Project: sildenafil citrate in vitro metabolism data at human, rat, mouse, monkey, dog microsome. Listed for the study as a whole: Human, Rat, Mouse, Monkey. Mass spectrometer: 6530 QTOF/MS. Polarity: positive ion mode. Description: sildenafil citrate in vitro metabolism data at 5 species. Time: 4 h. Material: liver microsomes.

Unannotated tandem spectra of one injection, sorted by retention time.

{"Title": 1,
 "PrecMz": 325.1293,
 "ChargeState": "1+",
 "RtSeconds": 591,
 "data": {"103.9397": 11, "116.9817": 18, "120.9591": 10, "126.8769": 15, "128.9698": 13, "129.0230": 13, "136.9105": 16, "145.0637": 5, "147.0676": 17, "148.9364": 14, "159.0808": 11, "171.8607": 27, "184.8950": 9, "195.0614": 7, "202.9076": 100, "204.9302": 7, "205.9641": 10, "220.9213": 75, "244.8735": 14, "264.8835": 6, "270.1676": 5, "320.1086": 5}}

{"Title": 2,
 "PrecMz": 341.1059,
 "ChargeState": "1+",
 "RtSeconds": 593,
 "data": {"104.0563": 7, "124.9462": 53, "138.9727": 23, "141.0408": 5, "148.9957": 27, "154.8474": 6, "155.9366": 30, "163.8260": 7, "169.0055": 70, "171.0300": 35, "184.9016": 78, "193.2374": 5, "202.9105": 100, "203.0403": 6, "204.8968": 17, "220.9214": 54, "220.9726": 7, "238.8944": 13, "241.9739": 5, "242.8920": 83, "262.8694": 12}}

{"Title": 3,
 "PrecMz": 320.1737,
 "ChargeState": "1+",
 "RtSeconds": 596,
 "data": {"100.0422": 49, "101.0474": 16, "103.0243": 24, "116.9234": 20, "119.0376": 40, "122.9382": 32, "129.0082": 20, "134.8625": 31, "149.0179": 9, "152.9479": 26, "159.8728": 14, "161.0563": 11, "175.1237": 10, "182.9006": 27, "194.8700": 21, "198.8810": 19, "200.9278": 28, "202.9095": 100, "216.9205": 19, "220.9196": 42, "242.8823": 17, "252.0477": 15}}

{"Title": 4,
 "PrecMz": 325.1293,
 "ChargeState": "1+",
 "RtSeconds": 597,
 "data": {"101.9512": 5, "112.9927": 7, "116.9674": 11, "120.9536": 17, "123.0795": 7, "124.9408": 4, "136.9096": 5, "137.9179": 9, "141.9172": 10, "168.9110": 8, "177.1096": 6, "184.8997": 36, "190.9227": 7, "196.9546": 7, "202.9106": 100, "204.9238": 12, "212.8881": 7, "214.8674": 6, "220.9218": 6, "227.8684": 9, "246.9147": 9, "256.2572": 6}}

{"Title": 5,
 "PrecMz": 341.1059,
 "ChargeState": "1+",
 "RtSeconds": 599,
 "data": {"103.0090": 5, "114.0539": 7, "114.9995": 7, "121.0746": 5, "140.9490": 24, "164.8797": 12, "176.0035": 5, "177.8908": 13, "180.8973": 8, "183.0295": 7, "184.9010": 7, "186.9654": 5, "188.9214": 20, "189.9338": 5, "200.9240": 19, "202.9141": 100, "220.9179": 58, "222.9315": 11, "226.9163": 19, "274.9933": 15, "282.8401": 10, "319.0997": 14}}

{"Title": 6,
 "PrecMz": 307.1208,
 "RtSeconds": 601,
 "data": {"101.0613": 100, "112.9602": 27, "113.0181": 9, "116.9918": 19, "118.0395": 10, "118.9204": 9, "120.9487": 30, "122.9407": 13, "128.9581": 16, "140.9110": 10, "145.0621": 17, "146.0364": 8, "174.0254": 14, "175.0703": 14, "184.8969": 35, "202.9108": 32, "213.0589": 17, "214.0234": 35, "217.0495": 41, "229.0506": 29, "244.8767": 29, "267.9138": 39}}

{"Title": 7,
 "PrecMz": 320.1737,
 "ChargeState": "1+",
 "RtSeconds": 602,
 "data": {"100.0475": 100, "105.0259": 36, "118.9152": 24, "119.0813": 23, "128.9431": 34, "135.0140": 13, "136.9303": 20, "140.9123": 38, "140.9552": 53, "142.9607": 45, "146.9684": 73, "156.9848": 53, "158.8933": 25, "161.9150": 15, "175.8967": 24, "177.0511": 27, "186.9084": 15, "188.9195": 59, "200.9204": 37, "202.9077": 83, "229.0541": 17, "297.9085": 15}}

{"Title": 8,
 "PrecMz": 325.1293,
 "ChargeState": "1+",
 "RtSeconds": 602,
 "data": {"101.0256": 26, "107.0181": 7, "114.0953": 13, "116.9594": 9, "122.0142": 10, "122.9893": 12, "125.0204": 6, "127.8767": 25, "128.9809": 16, "130.9489": 38, "134.0244": 11, "152.9428": 17, "154.8976": 34, "182.9131": 14, "184.9009": 56, "193.8752": 6, "194.8854": 10, "202.9095": 97, "214.8628": 14, "220.9209": 100, "280.8948": 11, "283.7577": 12}}

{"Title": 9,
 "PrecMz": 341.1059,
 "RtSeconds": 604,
 "data": {"105.0331": 5, "126.9739": 20, "130.9978": 17, "134.0504": 11, "134.0882": 3, "159.8926": 7, "178.8707": 14, "182.9099": 14, "184.8953": 12, "186.9173": 13, "192.8824": 14, "201.8842": 3, "202.9120": 64, "203.8031": 4, "206.8847": 8, "220.9219": 100, "221.0461": 4, "221.9100": 5, "222.9267": 10, "244.8790": 17, "254.8371": 5, "259.0970": 4}}

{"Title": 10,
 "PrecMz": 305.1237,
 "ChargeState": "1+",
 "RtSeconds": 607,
 "data": {"102.9959": 29, "106.0101": 67, "111.9698": 59, "113.9726": 33, "115.9457": 36, "116.9247": 52, "122.9382": 45, "131.9295": 25, "132.8850": 48, "142.9030": 37, "146.0444": 40, "151.0387": 57, "159.0756": 35, "163.9216": 26, "174.0402": 59, "186.0669": 100, "200.9235": 34, "202.9080": 60, "209.9107": 36, "218.0416": 36, "243.0591": 42, "284.8539": 32}}

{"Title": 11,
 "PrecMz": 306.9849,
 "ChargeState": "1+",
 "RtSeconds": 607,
 "data": {"114.9133": 30, "114.9695": 25, "121.0607": 55, "121.0877": 45, "122.9423": 53, "128.9558": 35, "133.9937": 65, "134.0173": 38, "140.9596": 52, "141.0948": 22, "152.9091": 100, "154.0776": 55, "156.0515": 46, "164.1246": 34, "202.9114": 67, "205.8011": 21, "210.8824": 32, "216.9267": 33, "217.0520": 25, "220.9262": 47, "229.0439": 70, "230.0414": 20}}

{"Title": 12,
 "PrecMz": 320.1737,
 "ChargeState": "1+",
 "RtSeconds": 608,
 "data": {"100.0455": 100, "102.0559": 16, "112.9679": 27, "114.9430": 47, "118.9401": 15, "119.0450": 22, "119.0798": 35, "125.0617": 53, "126.9803": 33, "131.0588": 22, "132.0223": 26, "176.0319": 16, "177.0540": 14, "179.9005": 67, "196.9618": 27, "198.9575": 19, "202.9058": 100, "221.8353": 25, "229.0440": 36, "242.0582": 73, "248.9111": 22, "291.8506": 18}}

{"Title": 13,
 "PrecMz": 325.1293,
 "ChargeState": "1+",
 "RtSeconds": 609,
 "data": {"100.9639": 21, "109.9598": 6, "109.9924": 3, "117.0019": 9, "125.8849": 5, "140.9464": 11, "147.0390": 11, "174.0862": 6, "180.8996": 12, "184.9011": 16, "188.9206": 10, "191.8847": 9, "192.9821": 8, "202.9081": 100, "202.9824": 3, "208.9334": 7, "210.9524": 13, "220.9223": 30, "221.8793": 6}}

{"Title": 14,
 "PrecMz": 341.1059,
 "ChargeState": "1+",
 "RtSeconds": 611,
 "data": {"126.9339": 16, "133.1043": 10, "143.1068": 4, "147.8916": 4, "178.0432": 4, "182.9165": 4, "184.8945": 6, "194.8718": 3, "202.9126": 100, "203.1156": 4, "220.9288": 31, "224.8801": 8, "264.8489": 6, "322.8551": 10}}

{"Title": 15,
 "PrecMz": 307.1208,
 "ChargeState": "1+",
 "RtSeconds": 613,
 "data": {"100.9344": 20, "107.0857": 18, "111.0296": 21, "118.0433": 52, "120.9576": 19, "130.0247": 31, "138.9621": 22, "142.9446": 24, "143.0616": 32, "147.1010": 41, "154.9651": 26, "167.8620": 20, "171.0491": 29, "172.9305": 16, "174.0310": 14, "184.9027": 27, "199.0430": 24, "202.0276": 33, "202.9053": 100, "214.0291": 15, "217.0494": 76, "223.0675": 15}}

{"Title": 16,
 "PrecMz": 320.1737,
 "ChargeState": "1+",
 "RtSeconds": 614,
 "data": {"100.0498": 57, "120.9497": 24, "128.9623": 22, "129.9176": 25, "134.0339": 25, "136.9303": 69, "140.9133": 49, "140.9545": 29, "142.9484": 60, "151.0861": 33, "156.9677": 37, "159.0300": 25, "159.9079": 32, "177.0152": 74, "197.9185": 31, "200.9167": 40, "202.9140": 100, "218.0145": 36, "220.9176": 81, "231.0252": 26, "241.0451": 61, "242.8866": 27}}

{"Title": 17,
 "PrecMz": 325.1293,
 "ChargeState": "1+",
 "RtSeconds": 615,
 "data": {"102.9419": 34, "105.0761": 10, "106.9514": 8, "124.0741": 13, "125.8840": 14, "132.9699": 14, "134.9632": 16, "152.9019": 12, "171.8741": 15, "176.8871": 35, "178.9102": 26, "184.8968": 15, "184.9334": 16, "202.9132": 100, "203.1829": 10, "203.7923": 9, "204.9122": 31, "220.9195": 45, "222.9234": 8, "232.8813": 6, "265.0159": 11, "280.8960": 10}}

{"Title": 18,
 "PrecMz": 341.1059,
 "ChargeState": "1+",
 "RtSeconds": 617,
 "data": {"123.0451": 11, "138.9752": 29, "160.9696": 6, "176.9150": 25, "180.9331": 5, "181.8639": 8, "183.0130": 16, "184.8968": 27, "194.8619": 15, "198.8487": 15, "201.0194": 15, "201.0637": 5, "202.9068": 100, "209.8911": 15, "214.9348": 5, "220.9178": 16, "222.0047": 5, "234.8506": 21, "246.9169": 6, "249.0148": 6, "262.8888": 32, "336.8424": 5}}

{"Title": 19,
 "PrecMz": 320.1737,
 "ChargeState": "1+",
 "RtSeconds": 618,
 "data": {"100.0475": 100, "100.9674": 12, "122.9518": 25, "133.0485": 11, "134.9570": 14, "138.9701": 9, "147.0423": 24, "149.9179": 19, "158.1118": 14, "159.0827": 8, "160.0023": 6, "181.0088": 7, "184.8955": 37, "186.9104": 6, "200.9101": 10, "202.0571": 11, "202.9104": 35, "216.9191": 13, "219.0233": 12, "220.9077": 15, "244.8974": 8, "245.0344": 25}}

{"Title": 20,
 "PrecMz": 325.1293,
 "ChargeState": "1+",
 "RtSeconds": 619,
 "data": {"122.9384": 13, "129.0235": 9, "131.9893": 14, "135.0776": 6, "140.9528": 10, "152.9032": 10, "162.8990": 9, "164.9220": 9, "165.8734": 17, "176.8821": 21, "177.8902": 7, "178.8894": 6, "184.9053": 15, "186.9169": 8, "189.0535": 7, "202.9098": 100, "204.9050": 9, "209.8572": 6, "214.8643": 9, "220.9210": 31, "227.8666": 6, "244.8830": 11}}

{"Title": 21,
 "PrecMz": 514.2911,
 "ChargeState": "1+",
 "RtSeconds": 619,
 "data": {"100.0489": 100, "117.0545": 14, "131.0805": 46, "146.9609": 8, "151.1046": 12, "153.9892": 6, "259.7737": 6, "280.8718": 15, "301.0471": 27, "322.9469": 21, "328.9323": 26, "328.9883": 6, "337.9514": 13, "346.4067": 10, "359.7854": 5, "387.7282": 5, "404.1151": 5, "406.7639": 5, "409.3988": 5, "413.7085": 8, "428.0054": 5, "476.6580": 5}}

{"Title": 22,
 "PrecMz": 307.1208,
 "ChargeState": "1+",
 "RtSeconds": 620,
 "data": {"101.0616": 30, "103.0132": 58, "122.9402": 33, "126.0544": 42, "129.0676": 26, "130.0445": 36, "131.0816": 58, "140.9467": 30, "142.9429": 21, "156.9541": 25, "159.0344": 20, "161.0557": 26, "168.9026": 78, "173.0590": 36, "184.8992": 52, "186.9472": 32, "202.9084": 100, "214.0457": 55, "240.9136": 33, "241.0495": 20, "244.8705": 82, "273.9223": 26}}

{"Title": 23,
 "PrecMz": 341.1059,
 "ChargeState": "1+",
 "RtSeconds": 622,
 "data": {"126.9872": 16, "137.0768": 13, "137.9637": 35, "139.9141": 14, "141.0822": 45, "148.9120": 27, "156.8889": 13, "160.9139": 32, "160.9514": 10, "165.9137": 25, "168.0622": 12, "178.0603": 11, "184.1136": 45, "184.9012": 23, "202.9135": 86, "204.9214": 48, "216.9339": 24, "220.9221": 100, "242.8825": 42, "275.7340": 31, "282.0524": 16, "313.1221": 8}}

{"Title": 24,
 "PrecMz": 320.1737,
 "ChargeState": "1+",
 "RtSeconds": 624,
 "data": {"100.0487": 54, "103.9478": 8, "109.0085": 13, "118.9929": 8, "122.9505": 37, "131.0610": 13, "139.9270": 23, "140.9184": 11, "140.9522": 25, "143.9208": 15, "146.0359": 23, "161.0598": 9, "163.0921": 10, "176.9166": 13, "177.0581": 11, "183.9052": 13, "184.8958": 17, "186.9177": 8, "202.9116": 100, "214.8557": 19, "229.0444": 14, "246.9428": 15}}

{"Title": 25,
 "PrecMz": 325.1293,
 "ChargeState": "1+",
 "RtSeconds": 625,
 "data": {"106.9657": 10, "111.9009": 7, "126.8780": 12, "136.9922": 5, "140.8772": 5, "140.9536": 12, "144.8979": 11, "146.9660": 5, "147.0189": 10, "173.0258": 5, "175.1131": 5, "178.8968": 7, "180.8923": 3, "184.8950": 7, "184.9297": 6, "202.9082": 100, "206.1059": 4, "220.9158": 27, "221.9291": 4, "252.8370": 9, "271.8409": 7, "280.9137": 8}}

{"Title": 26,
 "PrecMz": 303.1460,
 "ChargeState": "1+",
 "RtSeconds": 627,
 "data": {"101.0164": 61, "110.9621": 30, "112.9619": 34, "112.9847": 16, "118.0352": 33, "118.9165": 31, "120.9531": 99, "122.9384": 41, "128.9431": 69, "131.0413": 33, "138.9677": 37, "140.9141": 51, "140.9518": 16, "142.8910": 27, "146.9248": 100, "158.0328": 29, "158.9216": 16, "161.0576": 41, "169.0453": 48, "172.1474": 15, "217.0944": 27, "258.8424": 46}}

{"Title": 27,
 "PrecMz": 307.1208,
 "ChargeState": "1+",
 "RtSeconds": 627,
 "data": {"101.0577": 9, "102.9386": 17, "115.8776": 11, "122.9446": 15, "128.0693": 7, "129.0154": 8, "134.8938": 20, "158.8828": 9, "173.0617": 11, "184.8956": 26, "188.0807": 5, "202.0649": 20, "202.9100": 100, "202.9694": 8, "203.8129": 4, "204.8133": 12, "214.0270": 10, "217.0499": 5, "218.7956": 5, "220.9186": 6, "229.0494": 49, "230.0423": 18}}

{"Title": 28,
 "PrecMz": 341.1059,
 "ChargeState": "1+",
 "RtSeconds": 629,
 "data": {"105.0696": 38, "124.9080": 6, "132.9855": 22, "143.9854": 27, "144.9408": 9, "145.0494": 41, "160.9199": 34, "191.9033": 12, "196.9631": 19, "201.9197": 14, "202.9065": 31, "204.9080": 35, "206.9414": 5, "207.0320": 11, "208.9271": 5, "220.9236": 100, "222.9700": 7, "233.0742": 7, "263.8139": 7, "279.9167": 8, "282.9416": 7, "295.9451": 4}}

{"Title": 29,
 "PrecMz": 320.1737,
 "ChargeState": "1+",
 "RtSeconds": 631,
 "data": {"100.0452": 55, "102.9679": 18, "112.0816": 44, "122.9531": 50, "140.9444": 14, "161.9108": 31, "176.9099": 23, "180.8687": 44, "182.9020": 20, "183.2305": 12, "183.9101": 33, "184.9009": 37, "186.8922": 30, "196.9431": 20, "198.9277": 51, "202.9049": 100, "202.9858": 11, "220.9214": 21, "224.9172": 22, "228.8859": 25, "241.0477": 48, "244.8786": 83}}

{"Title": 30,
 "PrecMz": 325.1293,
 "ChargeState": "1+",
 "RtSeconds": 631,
 "data": {"100.9706": 7, "113.9402": 13, "131.9265": 8, "133.0256": 6, "140.0145": 14, "146.9267": 17, "151.1792": 8, "153.9156": 6, "155.8679": 8, "160.9117": 35, "164.9177": 12, "172.1355": 7, "182.8922": 13, "184.9037": 54, "200.9333": 30, "202.9051": 100, "210.8937": 6, "220.9178": 62, "221.9151": 34, "232.8713": 11, "242.8706": 14, "244.8824": 17}}

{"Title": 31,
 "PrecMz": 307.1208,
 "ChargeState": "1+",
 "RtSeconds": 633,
 "data": {"105.0658": 27, "115.0028": 12, "115.0532": 22, "118.0382": 18, "119.0924": 7, "133.0632": 19, "134.8957": 6, "143.8163": 8, "174.0281": 8, "181.8687": 22, "184.8850": 36, "186.9095": 18, "200.0440": 9, "202.0263": 25, "202.9106": 100, "214.0676": 9, "217.0585": 11, "220.9162": 32, "229.0468": 44, "240.8389": 24, "241.0495": 8, "244.8757": 18}}

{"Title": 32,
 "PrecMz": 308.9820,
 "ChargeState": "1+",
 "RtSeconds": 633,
 "data": {"100.9268": 8, "104.9744": 9, "118.0484": 23, "128.9604": 3, "129.0228": 4, "129.0458": 3, "136.9308": 18, "140.9560": 8, "142.9487": 7, "155.8923": 7, "157.0164": 13, "184.9010": 14, "190.9333": 12, "197.0922": 6, "202.9102": 100, "204.9197": 7, "212.0938": 9, "212.1438": 3, "216.0052": 7, "229.0081": 3}}

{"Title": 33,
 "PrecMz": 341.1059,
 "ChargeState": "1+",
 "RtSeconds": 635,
 "data": {"101.0310": 24, "104.9451": 20, "107.0911": 20, "108.9566": 23, "112.9001": 28, "115.9615": 49, "116.9715": 34, "117.0683": 12, "136.0620": 36, "142.9515": 20, "149.9102": 47, "154.0927": 12, "154.9659": 15, "165.0912": 16, "166.8644": 13, "195.9330": 30, "202.9067": 100, "207.9412": 21, "208.9326": 30, "210.0864": 15, "220.9215": 13, "250.9677": 19}}

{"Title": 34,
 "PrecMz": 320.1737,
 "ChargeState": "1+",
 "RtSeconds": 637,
 "data": {"100.0480": 100, "101.9469": 20, "102.9978": 50, "106.9559": 22, "112.9663": 32, "115.0314": 19, "118.9207": 20, "120.9660": 66, "140.9123": 41, "142.9042": 41, "142.9431": 66, "147.0519": 27, "159.8915": 24, "168.9078": 25, "177.0547": 38, "182.9073": 19, "184.8992": 89, "190.0240": 40, "198.9413": 29, "202.0272": 25, "202.9091": 74, "256.8332": 37}}

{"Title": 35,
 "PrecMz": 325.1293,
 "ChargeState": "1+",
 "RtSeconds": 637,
 "data": {"120.8805": 9, "150.9337": 6, "150.9980": 8, "152.9037": 17, "162.9267": 21, "169.9404": 7, "170.9484": 8, "171.8725": 28, "178.9348": 18, "180.9414": 8, "184.8943": 15, "186.9111": 22, "187.9043": 14, "188.9034": 11, "196.9676": 6, "202.9100": 100, "203.9798": 6, "204.9055": 9, "220.9226": 16, "232.7514": 12, "232.8782": 7, "265.0544": 25}}

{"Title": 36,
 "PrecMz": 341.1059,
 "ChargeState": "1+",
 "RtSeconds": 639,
 "data": {"107.0938": 7, "111.0463": 11, "115.0507": 12, "122.1018": 11, "122.9343": 24, "124.9500": 13, "144.9217": 9, "148.9220": 15, "150.9264": 12, "166.8866": 15, "168.9148": 4, "178.8693": 19, "182.9413": 10, "184.9032": 19, "194.9211": 10, "198.8833": 8, "202.9081": 100, "206.8869": 12, "210.9026": 18, "220.9285": 40, "262.8803": 15, "328.8659": 5}}

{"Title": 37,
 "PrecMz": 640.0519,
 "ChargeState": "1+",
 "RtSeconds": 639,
 "data": {"136.0624": 100, "137.0664": 15, "176.9980": 7, "202.1493": 4, "219.0465": 6, "232.0831": 9, "347.2727": 3, "428.0436": 10, "436.8435": 7, "508.0076": 3, "564.7241": 14, "609.7816": 3}}

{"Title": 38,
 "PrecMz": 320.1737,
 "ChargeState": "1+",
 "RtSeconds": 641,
 "data": {"100.0465": 50, "105.0112": 16, "107.0839": 13, "114.9990": 17, "119.0194": 20, "119.0878": 23, "128.9443": 11, "130.9556": 22, "144.9041": 24, "152.9393": 13, "155.8953": 20, "163.9193": 18, "164.9168": 9, "177.0558": 8, "184.8905": 18, "195.0386": 11, "196.1587": 6, "198.9259": 19, "202.9098": 100, "223.1747": 11, "242.8856": 6, "301.8309": 7}}

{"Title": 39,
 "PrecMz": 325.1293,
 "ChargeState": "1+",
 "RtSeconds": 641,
 "data": {"115.0398": 10, "118.9239": 12, "123.0454": 10, "128.0619": 35, "128.9639": 36, "130.8869": 8, "152.9025": 47, "154.8723": 10, "155.9729": 11, "162.9276": 11, "182.9327": 13, "184.8969": 35, "186.9097": 11, "188.8945": 18, "196.9648": 13, "202.9090": 100, "203.2443": 8, "204.9048": 17, "205.9187": 9, "220.9198": 70, "221.0580": 15, "224.8463": 18}}

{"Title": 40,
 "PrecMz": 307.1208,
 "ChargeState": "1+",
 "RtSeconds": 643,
 "data": {"109.9325": 16, "122.9466": 19, "130.9515": 30, "133.9002": 15, "136.0649": 18, "136.9281": 18, "137.8875": 18, "143.9167": 16, "161.0566": 31, "168.9059": 13, "184.8976": 30, "188.9221": 49, "190.9032": 16, "202.9092": 100, "203.0301": 30, "214.8570": 22, "217.0523": 52, "220.9267": 26, "229.0491": 37, "230.0532": 23, "246.9077": 16, "254.8457": 27}}

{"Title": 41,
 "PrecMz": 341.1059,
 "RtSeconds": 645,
 "data": {"113.0032": 28, "123.9277": 15, "123.9592": 8, "129.0046": 17, "136.0674": 22, "144.9254": 8, "147.0639": 20, "152.0510": 8, "155.0412": 9, "160.9627": 8, "162.9047": 20, "166.9597": 8, "180.9323": 12, "184.9056": 16, "200.9202": 16, "202.9113": 100, "218.7491": 7, "220.9157": 74, "244.8733": 8, "262.8872": 18, "278.9901": 11, "313.7902": 12}}

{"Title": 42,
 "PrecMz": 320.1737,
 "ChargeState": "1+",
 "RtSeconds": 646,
 "data": {"100.0492": 50, "101.0430": 12, "102.9463": 17, "107.0474": 44, "125.0568": 24, "136.9217": 34, "142.9506": 50, "149.0274": 16, "159.1795": 18, "161.0658": 64, "177.0540": 34, "182.9087": 65, "184.8941": 36, "186.1238": 24, "186.9206": 13, "196.9711": 20, "200.9219": 39, "202.0789": 20, "202.9098": 100, "203.0269": 21, "220.9187": 32, "259.8398": 13}}

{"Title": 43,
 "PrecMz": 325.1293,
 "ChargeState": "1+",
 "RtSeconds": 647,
 "data": {"100.9686": 6, "107.0487": 5, "122.0620": 11, "123.0179": 8, "140.9524": 10, "152.8792": 4, "162.8724": 9, "166.9681": 4, "171.8595": 10, "172.8519": 6, "176.8879": 3, "184.8980": 37, "192.8941": 4, "194.8931": 7, "202.9111": 100, "208.9279": 4, "220.9190": 44, "222.8763": 4}}

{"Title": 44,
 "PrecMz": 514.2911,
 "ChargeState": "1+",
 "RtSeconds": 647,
 "data": {"100.0481": 100, "117.0478": 56, "167.9714": 13, "180.9785": 12, "192.0559": 65, "216.9099": 11, "232.9280": 37, "251.9695": 11, "289.0217": 17, "298.8230": 17, "301.9456": 22, "319.1908": 21, "336.7829": 49, "346.8636": 26, "348.9901": 10, "349.7684": 63, "356.8692": 42, "359.8392": 46, "365.8038": 11, "368.9643": 11, "397.2839": 29, "481.9106": 12}}

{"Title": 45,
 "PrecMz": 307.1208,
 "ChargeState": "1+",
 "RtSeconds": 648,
 "data": {"118.0412": 28, "120.9499": 33, "128.9438": 75, "132.0212": 24, "133.0598": 28, "144.9141": 36, "146.9263": 39, "157.0632": 100, "158.9593": 33, "172.0432": 37, "174.0317": 24, "186.9194": 57, "200.9146": 42, "202.9080": 65, "204.0277": 26, "213.8606": 39, "214.0603": 34, "220.9137": 23, "229.0454": 49, "231.0407": 67, "265.1021": 47, "304.8445": 51}}

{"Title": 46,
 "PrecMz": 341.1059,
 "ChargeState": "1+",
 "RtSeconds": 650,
 "data": {"114.9967": 43, "116.9705": 38, "136.9332": 42, "154.8859": 29, "167.8620": 20, "177.9763": 20, "178.9398": 35, "178.9828": 13, "180.9355": 39, "183.9125": 19, "192.0868": 47, "194.9457": 32, "201.9149": 18, "202.9106": 100, "204.9113": 72, "205.9668": 37, "210.8905": 53, "220.8885": 13, "224.8760": 41, "227.8917": 99, "244.8795": 26, "246.9103": 21}}

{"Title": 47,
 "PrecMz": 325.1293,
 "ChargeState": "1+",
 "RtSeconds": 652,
 "data": {"116.9759": 14, "120.9568": 61, "122.1019": 6, "126.0598": 26, "136.9220": 21, "144.9367": 16, "146.0959": 52, "171.8652": 17, "172.8622": 28, "181.1829": 6, "200.9192": 26, "202.9107": 77, "204.7739": 6, "204.9181": 23, "208.9243": 18, "220.9227": 100, "223.9913": 15, "228.8949": 12, "228.9295": 7, "244.8819": 13, "257.8862": 24, "275.9212": 10}}

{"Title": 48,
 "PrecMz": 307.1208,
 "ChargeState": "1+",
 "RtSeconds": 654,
 "data": {"103.9537": 50, "106.0028": 15, "112.9709": 31, "114.9413": 31, "115.0520": 15, "118.9132": 18, "122.8782": 21, "128.9625": 24, "136.9267": 37, "143.0251": 18, "152.8954": 14, "153.0683": 16, "162.9230": 18, "184.8948": 37, "190.0556": 21, "194.0739": 20, "202.0315": 15, "202.9073": 100, "204.9321": 15, "206.8212": 17, "214.0535": 37, "220.9218": 16}}

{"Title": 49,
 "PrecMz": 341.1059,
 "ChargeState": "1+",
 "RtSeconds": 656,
 "data": {"111.0489": 13, "124.9393": 25, "127.0262": 21, "140.9595": 21, "156.8954": 14, "159.9089": 15, "160.9130": 17, "160.9525": 15, "165.0847": 13, "170.9479": 22, "176.1065": 24, "180.0066": 18, "180.9339": 36, "185.0406": 24, "196.9663": 25, "198.9273": 29, "202.9083": 100, "213.8961": 14, "218.8764": 18, "220.9228": 40, "246.8713": 16, "290.1157": 16}}

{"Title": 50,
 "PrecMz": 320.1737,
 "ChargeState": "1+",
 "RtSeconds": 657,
 "data": {"100.0491": 26, "105.9987": 17, "116.9443": 28, "124.9623": 67, "125.0596": 39, "130.9548": 22, "132.9642": 46, "133.0538": 19, "140.9554": 24, "144.9102": 21, "150.8709": 16, "154.9621": 22, "156.9462": 31, "157.0015": 32, "174.1030": 23, "177.0540": 33, "178.8948": 40, "179.0329": 23, "187.9029": 33, "202.9123": 100, "217.0555": 19, "232.9232": 23}}

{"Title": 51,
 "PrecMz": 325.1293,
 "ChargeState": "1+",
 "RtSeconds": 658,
 "data": {"106.9938": 7, "116.9718": 21, "121.9476": 13, "128.9393": 11, "132.8943": 9, "134.8895": 7, "145.9589": 6, "146.8787": 12, "154.9787": 11, "160.9016": 19, "162.9693": 18, "166.9561": 8, "168.9023": 20, "171.8592": 9, "176.8921": 8, "178.8824": 12, "184.8981": 16, "202.9079": 100, "203.0594": 6, "222.9214": 14, "238.7891": 8, "280.9074": 7}}

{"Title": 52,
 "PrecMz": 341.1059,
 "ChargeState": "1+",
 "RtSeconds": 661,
 "data": {"110.9762": 22, "115.0320": 6, "124.9409": 11, "136.0182": 5, "140.8690": 19, "162.8941": 23, "181.1630": 7, "196.8971": 18, "200.8859": 17, "202.9105": 83, "202.9864": 6, "206.9044": 20, "211.0870": 17, "216.1466": 16, "220.9155": 100, "222.9156": 27, "222.9614": 6, "236.9398": 14, "239.8797": 31, "242.9479": 20, "263.8155": 23, "267.7988": 14}}

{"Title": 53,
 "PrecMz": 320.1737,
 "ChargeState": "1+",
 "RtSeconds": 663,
 "data": {"100.0457": 36, "109.1015": 34, "112.9787": 20, "118.9182": 25, "124.9587": 17, "139.9119": 57, "140.9514": 44, "144.9537": 19, "150.9723": 48, "153.0174": 21, "156.9554": 34, "167.9818": 19, "172.9844": 21, "182.9076": 28, "184.9017": 75, "188.8452": 22, "189.0609": 34, "199.9296": 57, "202.9131": 100, "205.0676": 15, "217.0457": 19, "219.0256": 46}}

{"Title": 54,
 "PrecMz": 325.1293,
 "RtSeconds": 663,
 "data": {"102.9335": 19, "108.8534": 4, "114.9836": 7, "128.9541": 15, "140.9132": 10, "144.9363": 16, "166.9545": 6, "170.8669": 41, "177.9045": 20, "187.9152": 9, "200.9169": 14, "202.7695": 11, "202.9110": 94, "204.0279": 8, "209.8865": 20, "210.9985": 10, "220.9153": 100, "222.0795": 31, "226.7681": 5, "234.0475": 7, "244.8728": 50, "262.8920": 12}}

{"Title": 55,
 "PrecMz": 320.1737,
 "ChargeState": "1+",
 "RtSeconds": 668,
 "data": {"100.0484": 100, "113.0549": 34, "118.9218": 15, "124.9524": 18, "129.9541": 25, "132.1047": 27, "140.9560": 68, "143.9202": 10, "149.0512": 12, "161.1877": 15, "172.0807": 43, "172.1369": 11, "176.9616": 55, "177.0156": 36, "184.9031": 34, "196.9714": 13, "202.9051": 49, "218.9520": 28, "220.9126": 12, "236.8603": 47, "245.0414": 32, "257.0861": 30}}

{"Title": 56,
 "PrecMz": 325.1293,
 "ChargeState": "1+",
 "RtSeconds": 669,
 "data": {"107.0460": 8, "110.9787": 8, "122.9584": 12, "125.9389": 11, "140.9500": 17, "146.9276": 24, "152.8999": 28, "161.8910": 6, "171.8625": 18, "175.8913": 6, "176.9472": 9, "178.9440": 33, "181.8700": 10, "182.9168": 15, "184.9010": 28, "185.1633": 8, "202.9069": 100, "216.9318": 13, "220.9226": 45, "228.7874": 15, "244.8716": 17, "262.8947": 9}}

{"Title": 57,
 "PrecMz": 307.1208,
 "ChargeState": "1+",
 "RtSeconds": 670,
 "data": {"112.9650": 24, "120.9190": 26, "126.9144": 19, "133.0629": 19, "138.1316": 35, "145.0737": 21, "156.8887": 16, "161.0618": 83, "162.0624": 60, "168.9233": 23, "171.9305": 36, "176.9905": 27, "184.8984": 77, "189.0526": 64, "202.0321": 37, "202.9071": 100, "214.0720": 57, "217.0457": 33, "220.9162": 25, "229.0446": 36, "242.0595": 30, "269.8829": 32}}

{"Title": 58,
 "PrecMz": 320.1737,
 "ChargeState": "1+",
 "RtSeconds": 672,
 "data": {"100.0496": 100, "101.0495": 21, "109.0629": 48, "111.9593": 46, "115.9249": 28, "120.9920": 19, "136.0618": 33, "139.9153": 29, "140.9550": 34, "156.9657": 20, "157.1033": 31, "182.9133": 22, "189.0493": 26, "195.0298": 34, "198.9384": 29, "198.9766": 29, "202.9051": 37, "204.9265": 26, "215.8566": 37, "217.0591": 27, "220.9252": 90, "232.1298": 30}}

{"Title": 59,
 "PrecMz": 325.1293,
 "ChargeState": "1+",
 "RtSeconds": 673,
 "data": {"126.9845": 9, "133.8982": 5, "134.8931": 14, "134.9590": 4, "145.0637": 10, "153.0533": 4, "160.8918": 11, "160.9714": 7, "170.9467": 18, "178.9470": 13, "184.8979": 34, "188.8652": 18, "190.9362": 6, "202.9104": 100, "204.9066": 9, "220.9244": 29, "233.8651": 11, "240.8546": 10, "244.8892": 4}}

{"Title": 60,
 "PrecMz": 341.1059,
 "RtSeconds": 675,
 "data": {"120.9607": 11, "123.0837": 9, "127.0518": 7, "128.9633": 8, "136.9350": 3, "137.0451": 8, "149.9741": 3, "152.0418": 5, "169.9022": 17, "177.0376": 13, "178.8769": 16, "181.0522": 3, "184.8992": 18, "185.9020": 11, "188.0471": 14, "190.8514": 26, "192.9431": 10, "202.9085": 100, "212.8929": 7, "213.0389": 21, "220.9168": 24, "261.8438": 10}}
